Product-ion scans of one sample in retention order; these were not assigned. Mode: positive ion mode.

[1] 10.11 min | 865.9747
131.0661 41
163.0345 44
215.9721 46
226.9496 100
242.0917 56
339.2684 42
375.1352 52
441.3344 49
453.1593 42
583.2488 60
592.8618 40
630.8058 41
662.7971 42
863.5438 41

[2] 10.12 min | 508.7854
123.1188 75
131.1638 64
141.0447 67
158.9642 58
166.0820 68
226.2443 70
226.9497 62
307.8401 71
318.2292 67
372.1537 66
447.2266 60
467.3568 100
471.4308 73
476.3082 86

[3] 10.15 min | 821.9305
134.1064 56
145.0956 56
209.0393 56
226.9520 87
243.9402 65
275.9992 57
329.2362 56
441.3381 64
468.5536 60
495.5639 100
507.3723 61
514.8941 65
786.5679 57
819.4913 73

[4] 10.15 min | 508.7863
135.1176 43
137.1281 44
267.0904 49
306.9053 51
372.1769 45
373.1641 57
461.3026 44
463.3207 91
467.1591 54
468.3448 56
469.2603 43
472.9011 53
483.4529 44
506.5664 100

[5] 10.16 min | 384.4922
159.1167 41
163.1505 20
171.1177 22
173.1319 20
176.1145 22
184.8867 20
257.1936 21
356.3051 29
365.3169 71
366.3293 31
367.3619 20
369.3175 100
370.3226 55
382.2732 40

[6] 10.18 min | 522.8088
184.8901 91
226.9484 100
270.3123 47
271.3118 51
299.2772 50
320.8662 86
371.1565 58
375.3160 55
464.5436 65
481.1369 51
488.3338 83
520.3097 98
520.3631 50
520.5753 97

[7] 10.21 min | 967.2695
97.0641 4
207.8441 4
232.9559 5
301.2044 4
432.1808 4
441.9609 4
474.1681 4
491.3222 4
493.0200 5
494.1880 4
494.5657 100
495.2992 17
495.5672 36
496.5714 8

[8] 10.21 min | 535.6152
135.1198 9
162.8996 9
172.8661 8
185.0156 9
193.1185 20
209.1148 38
408.3277 9
409.2973 8
449.3584 8
477.3466 10
489.2539 9
495.3008 100
496.3048 37
533.8394 9

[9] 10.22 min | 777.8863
104.1047 51
158.9644 100
226.9510 70
232.1063 49
251.2037 59
282.2790 49
298.8572 76
393.3116 49
466.5383 62
488.8801 52
547.4186 61
639.5458 59
775.4399 81
775.4883 52

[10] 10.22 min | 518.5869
191.0649 35
270.3161 31
305.1280 56
361.1949 100
362.1907 48
364.1967 39
409.0237 28
417.2574 28
447.3612 30
451.3896 30
473.3171 97
480.5431 30
494.2401 51
516.3985 34

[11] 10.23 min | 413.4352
157.1029 44
159.1171 48
164.1590 35
212.2069 34
217.1926 36
285.2687 34
339.2967 37
343.1304 35
371.1581 41
395.3713 57
397.3446 66
410.4707 100
411.3564 72
411.4763 92

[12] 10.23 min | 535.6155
95.0862 22
137.1302 18
193.1189 32
209.1148 43
215.1447 19
265.1376 27
283.2792 19
354.3861 21
390.3626 26
476.2771 19
486.7302 20
495.2990 100
517.3825 22
534.0548 19

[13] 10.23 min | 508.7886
133.0826 84
160.0346 66
163.0823 79
210.9392 70
239.1186 74
284.3251 79
313.2644 72
396.2386 87
430.9194 75
438.2576 74
438.2993 100
467.3525 77
469.8027 77
506.5249 72

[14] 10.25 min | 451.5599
198.2211 44
216.9198 40
227.9711 62
239.1523 67
245.9420 41
260.0344 37
283.1115 38
307.2357 40
384.7097 57
385.2368 42
387.2508 37
408.2585 45
413.2628 100
448.2698 39

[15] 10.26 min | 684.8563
162.1092 23
222.0403 21
236.1490 86
301.2037 27
420.2951 25
428.3304 21
446.3507 100
447.3501 39
456.3625 61
474.3765 60
475.3865 30
532.8411 22
606.8365 22
659.4330 23

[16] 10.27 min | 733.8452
172.0896 52
190.9324 49
226.9511 100
362.9225 52
430.9190 75
472.3677 62
494.5654 65
495.5693 59
500.3979 80
511.9079 55
540.9512 47
731.4194 54
731.5508 62
733.8430 58

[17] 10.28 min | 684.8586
133.9816 35
146.0580 40
149.1330 32
158.9589 39
179.1059 37
236.1474 89
237.1532 42
269.1783 35
419.2353 41
446.3488 100
456.3690 34
456.8546 31
474.3782 88
582.8967 31

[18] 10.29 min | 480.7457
213.9932 67
217.1720 81
228.9276 85
256.2638 97
270.3091 69
336.2392 74
340.7054 83
345.1087 72
371.1594 76
413.1057 100
439.1534 72
454.0349 79
457.1779 76
478.3515 78

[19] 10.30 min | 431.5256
144.1072 8
161.1037 9
184.8828 11
226.9519 100
237.0279 8
252.8806 14
293.2147 10
320.8644 10
411.3617 30
412.3638 10
429.1659 9
429.2277 8
429.3268 14
429.3654 21

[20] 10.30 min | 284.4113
156.8935 71
158.9691 76
170.0467 76
184.0018 60
207.2104 76
218.8645 73
238.1781 69
242.1778 100
243.8839 76
250.0127 76
266.2841 58
282.2755 61

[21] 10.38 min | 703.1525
158.9598 16
184.0693 11
226.9501 100
303.1550 10
362.9233 11
381.9169 14
428.8443 11
430.9161 77
431.9239 12
494.5570 15
619.4802 18
700.4985 13
701.3895 18
701.4651 12

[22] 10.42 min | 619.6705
145.1218 21
175.1469 22
226.9540 23
267.8906 25
307.1525 100
308.1515 37
313.2707 36
325.2459 23
363.2098 23
421.2917 31
513.3142 26
537.7448 22
579.4579 22
617.4242 60

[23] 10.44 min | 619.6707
129.0596 26
158.9629 40
307.1500 100
308.1520 41
313.2891 28
388.8348 21
463.2784 24
547.9767 34
561.2808 24
572.6330 27
584.3826 22
584.8493 22
617.4585 28
617.5660 22

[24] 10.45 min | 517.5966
220.0377 67
226.8850 64
226.9526 62
242.9277 53
261.1535 53
262.1464 53
263.1242 49
321.2068 49
381.0035 69
453.3232 49
475.8257 55
485.8219 62
509.2826 58
515.3569 100

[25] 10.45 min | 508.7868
173.1328 54
217.1897 63
226.9509 55
256.2641 89
270.3224 52
372.8752 51
374.3560 54
433.2316 58
441.3331 51
442.8728 49
493.5630 65
495.3993 53
506.3499 100
506.5633 89

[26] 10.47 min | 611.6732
152.1125 55
160.9622 53
200.9537 77
226.9494 61
235.1321 58
256.1633 51
285.3022 52
306.9151 71
347.2191 100
441.3455 52
572.9566 53
575.4265 64
582.8922 54
591.4217 53

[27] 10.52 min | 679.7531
207.0962 42
226.9478 39
242.9247 45
333.2084 46
407.2784 49
446.3441 77
517.3811 58
519.3623 100
520.3678 42
533.3791 45
534.3922 40
613.3467 43
645.4686 55
677.4585 57

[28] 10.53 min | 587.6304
151.9163 36
242.1964 36
259.2095 32
260.2049 30
275.1273 100
385.1787 37
406.3073 33
428.3541 30
508.3221 32
522.2568 31
543.3751 29
554.3536 31
572.6188 30
583.4115 29

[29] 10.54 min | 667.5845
421.2365 36
465.2286 39
466.2339 23
480.2526 28
503.2485 44
504.2438 28
549.2881 46
593.2778 100
594.2828 55
607.2889 31
608.2964 25
635.2814 47
636.2822 30
665.5032 20

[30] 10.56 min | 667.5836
158.9632 40
226.9510 81
362.9218 95
430.9138 51
465.2292 58
503.2408 64
504.2471 44
530.8236 39
593.2706 100
594.2786 67
608.2952 36
635.2905 36
664.4779 83
665.4859 62

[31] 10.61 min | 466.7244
67.0654 44
109.1001 51
173.0729 45
214.2529 60
226.9546 72
242.2865 100
268.8917 47
332.8188 44
397.1072 46
399.1360 59
450.6840 60
463.7761 45
463.9261 51
465.1988 46

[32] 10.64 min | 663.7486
226.9548 64
252.8751 35
313.2755 42
333.1967 27
362.9254 65
407.2786 50
430.9054 36
463.3383 29
517.3937 32
519.3636 75
520.3708 27
524.8201 27
593.2587 27
661.4593 100

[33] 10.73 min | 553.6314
211.0583 53
226.9456 44
241.1051 57
241.1436 43
325.2109 45
414.7711 44
420.7988 49
441.2986 90
509.3110 71
550.6273 80
551.3560 100
551.5009 48
551.6339 85
551.8608 51

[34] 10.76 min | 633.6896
158.9615 23
226.9513 68
227.9720 9
228.9646 10
239.2333 9
294.9439 19
321.1656 39
323.1717 11
362.9267 73
363.9250 12
388.8635 11
430.9145 100
498.9010 32
576.8471 10

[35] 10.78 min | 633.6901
144.1198 15
158.9632 68
226.9513 100
227.9935 16
320.8590 28
321.1700 77
362.9261 61
378.1996 23
430.9139 61
535.4011 17
581.8916 19
631.3831 25
631.4403 32
631.4738 34

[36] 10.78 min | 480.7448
257.2582 22
335.1692 18
371.1806 24
413.2617 18
432.8859 20
435.2573 18
437.3480 17
439.2810 18
441.2996 100
441.9542 24
442.3003 27
443.3039 25
443.3609 19
458.3172 23

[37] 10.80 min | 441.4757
188.0247 17
197.9338 17
218.2008 16
226.9495 27
268.2144 18
288.9250 17
303.1495 19
306.8948 22
371.1622 37
377.3940 16
406.2250 16
409.7822 16
438.5043 100
439.5062 61

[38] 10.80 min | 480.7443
138.0669 24
201.8019 18
218.9127 20
228.2279 21
240.2782 18
256.2988 19
285.2903 18
411.2901 23
413.2132 19
437.3397 19
441.2969 100
442.3016 42
447.7292 20
466.2493 19

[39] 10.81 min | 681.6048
446.3498 67
465.2270 54
466.2305 34
474.3746 46
480.2532 39
503.2412 37
549.2866 76
550.2869 36
575.2695 49
593.2766 100
594.2791 82
649.2992 42
678.4653 39
679.4830 51

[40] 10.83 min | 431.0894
109.1002 5
158.9625 20
226.9515 100
252.8698 5
294.9390 5
319.2917 4
320.8625 6
362.9212 6
393.3483 5
397.3652 4
428.2248 5
429.2810 7
429.3192 9
429.3740 8

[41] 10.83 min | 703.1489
158.9614 26
226.9510 100
362.9243 17
417.3401 20
430.9122 60
466.5327 17
566.8816 11
568.8882 15
601.2655 11
619.4806 19
636.8722 11
699.5920 17
701.4031 18
701.5811 11

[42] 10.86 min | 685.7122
158.9746 25
276.2014 25
299.1848 25
362.9418 24
428.3391 25
430.3513 24
446.3551 25
447.3563 41
463.1259 24
474.3792 36
507.3598 25
522.5980 33
622.4431 31
683.4338 100

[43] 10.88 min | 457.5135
131.0824 84
158.9674 71
162.9359 69
226.9509 57
277.8281 74
320.8703 100
326.3359 62
376.3629 67
384.3455 66
388.8527 69
393.2047 61
399.7581 82
455.2895 85
455.3282 62

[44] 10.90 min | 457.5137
185.8835 93
285.2567 64
287.1115 58
320.2320 57
320.8584 100
331.1812 74
352.3904 60
393.2108 58
418.9485 63
434.9710 69
442.3602 57
454.2968 54
455.2678 66
455.3631 70

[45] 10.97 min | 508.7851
130.1230 42
200.9328 41
256.2601 53
257.2686 40
306.8936 72
371.1641 76
437.1371 41
439.1515 46
441.3006 100
442.2920 55
447.9158 45
477.4630 40
506.5342 51
506.5732 53

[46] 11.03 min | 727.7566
184.0701 13
250.9239 12
252.8805 12
327.2276 10
469.3521 10
488.3097 10
524.8499 9
591.4945 14
592.4966 13
592.8114 15
685.4365 100
686.4409 83
687.4467 13
725.5429 11

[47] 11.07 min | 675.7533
147.0780 44
186.1251 46
226.9522 100
263.1418 48
269.9935 47
273.1382 44
336.9285 67
413.2296 43
442.3269 41
576.3707 42
640.4749 45
640.9396 60
663.4437 54
663.4832 52

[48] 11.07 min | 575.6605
133.0880 72
139.0883 57
190.1042 53
200.9521 56
238.9539 59
270.9786 53
302.1804 54
361.1818 67
507.1370 58
532.5414 94
541.8484 61
559.1974 58
573.3343 100
573.4104 72

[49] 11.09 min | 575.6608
158.9545 33
291.1945 65
292.1953 67
301.1809 43
347.2117 34
378.8948 35
404.9116 33
508.1353 36
515.3240 34
531.5602 39
572.4349 47
573.3369 45
573.4039 100
573.4808 50

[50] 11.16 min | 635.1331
158.9609 17
210.9228 10
226.9504 100
278.2060 11
294.8742 14
362.9275 60
363.9280 15
430.9097 39
431.9241 14
577.4406 12
631.4368 11
632.4854 11
633.4272 22
633.4657 15

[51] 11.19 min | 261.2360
141.1634 77
180.9852 65
188.9790 60
197.9170 100
221.1471 69
244.0995 69
259.1128 56

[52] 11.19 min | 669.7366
95.0848 22
158.9655 24
189.1314 22
213.0523 23
226.9498 100
230.9898 20
243.9348 22
269.1537 20
362.9259 43
430.9084 51
533.8138 20
566.8854 31
639.8854 23
667.4106 43

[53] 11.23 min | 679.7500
138.0289 55
198.0508 51
211.0591 66
313.2734 56
407.2791 88
408.2775 100
561.3821 79
562.3947 53
563.3969 66
564.3862 84
564.4163 59
677.4534 86
677.5125 90
677.5518 64

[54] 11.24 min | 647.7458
158.9606 34
184.8867 29
185.9869 33
226.9507 85
272.8919 28
333.2060 40
334.2053 28
335.2243 100
359.1807 28
389.2240 45
593.3195 30
611.4134 32
635.3994 28
645.4757 47

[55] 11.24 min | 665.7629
148.0838 21
158.9608 43
226.9513 100
347.2846 23
359.2637 21
362.9257 60
430.9162 55
507.3623 41
551.3879 36
628.4196 21
662.4769 43
662.7330 24
663.4756 77
663.7616 35

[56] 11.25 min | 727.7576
134.9980 9
226.9482 12
359.1618 10
453.1821 10
524.8326 10
572.3206 9
592.8204 10
628.3766 10
657.3679 11
682.6039 11
685.4374 100
686.4409 67
687.4417 19
724.6116 9

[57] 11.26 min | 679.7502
138.0274 51
200.9512 47
211.0581 49
267.1158 44
407.2751 85
477.3587 51
478.3591 58
545.3796 44
663.4543 44
676.4913 68
676.5048 54
676.5194 66
677.4447 100
677.5260 46

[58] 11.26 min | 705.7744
158.9650 63
226.9518 70
375.2128 79
407.2710 39
430.9116 74
477.3582 37
495.2679 100
498.9017 58
531.3950 36
566.8835 43
663.4549 48
664.4545 47
669.4685 37
702.5500 40

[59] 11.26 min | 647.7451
158.9657 19
211.0477 17
235.1326 21
313.2750 24
324.3301 18
335.2150 45
337.2424 19
409.2918 17
446.8800 17
447.9028 20
477.3452 16
523.4252 16
644.4607 24
645.4714 100

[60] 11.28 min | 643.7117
158.9618 40
217.0153 24
335.2147 26
336.2235 24
387.2121 35
391.2378 22
437.2032 41
437.7110 23
505.4315 23
507.1239 25
575.4260 30
640.4396 100
640.9474 66
641.4347 49

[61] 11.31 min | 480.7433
147.1026 58
159.0457 71
162.1702 47
175.9526 48
256.2998 61
266.2798 48
284.3276 48
290.0027 58
293.3194 53
362.9361 51
385.2367 59
441.2908 100
478.2202 56
478.3681 87

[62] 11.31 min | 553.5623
385.1547 4
441.2153 15
442.2209 5
497.2797 100
498.2838 34
499.2817 4
505.3672 3
508.5435 17
509.5489 3
550.4136 5
550.6274 12
551.2891 3
551.3492 6
551.6280 6

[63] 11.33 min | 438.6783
177.1160 55
186.2263 50
200.9557 48
214.2450 57
226.9651 47
263.0848 44
315.1581 50
369.1533 49
371.1656 100
395.3415 59
414.2756 47
421.7532 55
435.1556 64
436.2563 50

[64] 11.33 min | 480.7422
205.0838 72
229.2733 86
242.2420 78
242.2915 100
243.2868 76
256.2996 80
270.3185 88
308.3073 88
323.2316 74
332.3353 84
371.1632 74
411.1265 96
441.3098 94
446.7838 76

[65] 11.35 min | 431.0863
156.9872 3
158.9613 9
226.9511 100
227.9565 7
273.3170 4
294.8929 4
299.2003 4
318.8773 4
362.9247 4
397.3364 4
397.7292 4
429.2557 4
429.3216 11
429.3773 4

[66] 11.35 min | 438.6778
161.0977 57
226.9531 69
242.2930 92
243.2899 66
297.1284 75
301.1850 100
305.9881 59
315.1546 61
353.1245 67
371.1596 89
372.2911 61
392.3386 66
435.3465 72
436.6678 66

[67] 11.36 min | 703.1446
158.9637 27
226.9512 100
227.9526 14
362.9279 21
377.2914 9
430.9130 64
498.9014 22
551.3396 12
653.4597 9
663.4615 9
669.9671 20
701.3911 10
701.4839 10
701.5491 13

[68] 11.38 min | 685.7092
144.1014 33
253.1113 18
315.1935 16
336.9218 17
343.1375 19
348.1652 16
446.3464 31
474.3919 27
476.3948 17
510.3714 27
617.5103 19
620.5126 18
682.5079 30
683.4354 100

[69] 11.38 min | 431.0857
123.0757 5
154.8306 6
158.1037 6
158.9644 16
161.0144 6
226.9505 100
228.9503 6
294.9408 5
321.2385 5
411.0137 5
415.2442 5
429.1576 5
429.3181 10
429.3657 5

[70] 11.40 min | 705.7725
158.9629 40
226.9507 100
362.9287 41
375.2172 51
393.2236 38
430.9113 94
449.2482 37
495.2674 86
507.3640 38
551.3257 50
619.4822 41
663.4597 91
702.5383 47
703.4921 43

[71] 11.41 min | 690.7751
138.0282 32
158.9621 38
211.0578 27
276.1327 27
277.1410 34
377.2291 100
378.2334 66
407.2747 35
433.2516 38
589.4053 62
662.5036 30
663.4988 31
687.4473 31
690.7842 55

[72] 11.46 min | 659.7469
157.0669 34
198.0522 27
211.0624 26
313.2753 31
347.2217 56
348.2175 34
394.2958 30
435.3380 29
449.2906 47
507.3598 60
510.3835 28
559.4818 27
563.3937 52
657.3674 100

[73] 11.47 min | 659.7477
158.9664 25
173.1531 30
199.0685 18
226.9483 18
320.8575 20
347.2206 100
388.8493 23
403.2467 32
430.9161 23
456.8502 38
507.3698 98
508.3688 26
563.3922 53
657.3685 37

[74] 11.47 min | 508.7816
133.1002 55
225.0838 54
238.9491 54
256.2636 100
269.3024 54
275.9886 58
282.3087 55
284.3304 62
285.3358 55
371.1585 64
416.8399 54
441.1542 59
467.2797 69
506.5665 81

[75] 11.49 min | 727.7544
115.1116 8
226.9527 8
320.8633 7
472.2870 8
547.4102 7
659.4886 11
660.5088 9
663.4812 8
683.1355 7
685.4368 100
686.4379 57
687.4445 16
688.4550 8
724.5989 11

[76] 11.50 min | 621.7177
283.2663 42
307.2158 42
311.2926 97
340.3609 100
341.2946 42
341.3775 47
407.2719 57
420.8906 50
546.6260 42
547.4022 97
603.4642 81
618.5139 48
619.3898 71
619.4982 73

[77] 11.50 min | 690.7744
115.1226 52
226.9484 62
237.1046 48
277.1431 60
377.2381 51
378.2429 55
433.2523 49
507.3608 52
621.4728 100
622.4826 46
643.4642 53
657.4670 54
687.4462 85
688.4495 57

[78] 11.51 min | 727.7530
158.9647 9
162.0772 5
226.9570 7
252.8717 12
291.1879 5
366.9063 5
420.8971 6
659.4824 6
663.4815 9
685.4391 100
686.4426 33
698.4941 5
698.9999 5
725.4799 7

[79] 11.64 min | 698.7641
158.9605 18
226.9502 100
311.3062 15
362.9266 50
430.9198 50
498.9016 16
566.8859 41
587.4596 15
588.4660 24
634.8779 20
667.4634 19
695.5724 16
696.0183 23
696.5742 16

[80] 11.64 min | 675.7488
128.0731 52
129.9944 57
146.1227 54
158.9626 55
295.1518 49
304.8939 49
380.9000 51
404.9086 57
491.3662 51
519.3621 83
520.3807 100
558.4211 49
577.4081 57
619.6276 51

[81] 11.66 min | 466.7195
156.1747 54
158.9650 84
166.1198 54
178.1535 53
217.8821 51
242.2845 100
261.0046 56
265.9636 64
275.1729 53
282.7538 49
379.7236 74
463.4597 54
463.7382 51
464.5178 53

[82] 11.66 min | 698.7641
158.9640 22
226.9508 100
241.1426 12
288.9275 12
357.2055 15
362.9257 16
430.9170 64
460.3692 11
523.4734 12
566.8936 46
587.4601 14
588.4617 12
667.4722 12
697.0049 16

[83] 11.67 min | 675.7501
107.0127 46
165.0520 41
195.1130 47
203.0264 41
211.0603 40
211.2135 42
226.9471 100
363.2115 70
419.2419 61
472.9018 57
519.3677 77
605.4743 66
606.4802 53
673.4946 63

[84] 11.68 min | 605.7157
195.0981 23
249.1394 25
256.1566 19
312.0399 18
314.2915 22
351.1757 19
414.8716 18
445.3686 18
520.5777 29
522.0349 20
540.9021 22
603.4110 59
603.4584 100
603.5231 20

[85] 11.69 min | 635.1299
129.0519 8
129.9872 9
155.0239 7
158.9625 18
226.9517 100
227.9547 9
228.9543 7
295.2076 8
362.9293 46
369.2722 9
430.9114 35
498.8993 13
520.5811 8
633.4145 30

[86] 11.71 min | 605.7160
161.0246 9
188.1022 9
226.9525 11
242.9210 9
283.3325 10
294.9376 9
310.1726 9
319.2170 20
333.9627 10
357.1561 9
466.8236 8
603.4023 30
603.4567 100
603.5320 12

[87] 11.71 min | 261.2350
178.9855 55
190.9017 74
211.1871 48
259.1128 97
259.1558 100

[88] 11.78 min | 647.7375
223.1293 16
226.9537 23
247.1320 25
317.2123 18
407.2762 16
507.3669 23
518.3891 17
529.3860 16
559.3962 100
560.4008 37
629.4749 23
630.4790 21
645.4004 15
645.4669 36

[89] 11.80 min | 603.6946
90.9774 25
226.9497 52
291.1943 100
293.2190 52
313.2762 43
347.2170 61
362.9217 47
375.2543 29
430.9111 31
520.5961 21
594.6237 20
600.5875 25
601.4175 24
601.4587 26

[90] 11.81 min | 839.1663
158.9638 24
226.9504 100
291.1923 12
294.9377 11
362.9262 34
430.9133 20
431.9159 12
498.8955 12
566.8906 25
585.4495 14
634.8741 15
702.8751 33
770.8432 10
836.4795 12

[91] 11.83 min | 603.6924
226.9527 84
257.2856 23
291.1928 100
292.1962 49
293.2213 40
313.2729 26
347.2191 81
348.2211 25
362.9218 28
430.9176 25
469.9165 19
600.3939 25
601.4459 81
601.5167 35

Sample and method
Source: Cyanobacteria
Mass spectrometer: maXis
Preparation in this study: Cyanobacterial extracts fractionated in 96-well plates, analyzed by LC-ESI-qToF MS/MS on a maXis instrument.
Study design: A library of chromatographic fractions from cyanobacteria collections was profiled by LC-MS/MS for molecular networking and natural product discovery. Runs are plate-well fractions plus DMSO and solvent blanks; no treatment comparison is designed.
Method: LC-ESI-qToF MS/MS, maXis
Data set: Cyanobacteria
